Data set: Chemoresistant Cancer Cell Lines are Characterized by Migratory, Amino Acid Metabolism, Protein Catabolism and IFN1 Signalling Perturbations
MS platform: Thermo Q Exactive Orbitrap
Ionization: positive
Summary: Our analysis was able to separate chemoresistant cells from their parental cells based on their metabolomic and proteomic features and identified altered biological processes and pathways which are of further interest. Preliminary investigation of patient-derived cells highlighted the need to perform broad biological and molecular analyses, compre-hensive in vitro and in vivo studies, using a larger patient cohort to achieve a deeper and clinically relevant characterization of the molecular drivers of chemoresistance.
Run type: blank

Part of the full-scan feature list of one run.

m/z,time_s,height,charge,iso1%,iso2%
212.1469,1513,9.0e4,-,-,-
331.8125,1513,8.6e4,-,-,-
121.9715,1513,6.7e4,-,-,-
250.1880,1513,6.5e4,-,-,-
120.9739,1513,5.7e4,-,-,-
195.9685,1514,9.9e4,-,-,-
210.5472,1514,8.4e4,-,-,-
175.1193,1514,8.0e4,-,-,-
114.0550,1514,6.7e4,-,-,-
115.0866,1514,6.4e4,-,-,-
239.1390,1515,3.7e5,-,-,-
315.0432,1515,1.9e5,-,-,-
86.0964,1515,5.8e4,-,-,-
144.9596,1516,1.7e5,-,-,-
709.9337,1516,1.3e5,-,-,-
153.8595,1516,8.0e4,-,-,-
256.1649,1516,7.7e4,-,-,-
129.0659,1516,6.7e4,-,-,-
252.1436,1516,6.0e4,-,-,-
212.0499,1517,1.3e5,-,-,-
201.9241,1517,1.1e5,-,-,-
423.1834,1517,9.3e4,-,-,-
92.0583,1517,8.7e4,-,-,-
145.0305,1517,8.5e4,-,-,-
124.9678,1517,6.4e4,-,-,-
212.1344,1518,2.8e5,-,-,-
88.0755,1518,2.7e5,-,-,-
164.0918,1518,1.2e5,-,-,-
185.1177,1518,7.2e4,-,-,-
219.8991,1519,6.5e4,-,-,-
173.1173,1519,6.3e4,-,-,-
193.1338,1520,8.5e4,-,-,-
122.9613,1520,7.7e4,-,-,-
262.8645,1520,6.3e4,-,-,-
148.0966,1520,5.8e4,-,-,-
124.9559,1522,2.6e5,-,-,-
212.0104,1522,1.8e5,-,-,-
217.9165,1523,1.2e5,-,-,-
123.9499,1523,6.2e4,-,-,-
275.9207,1524,9.0e4,-,-,-
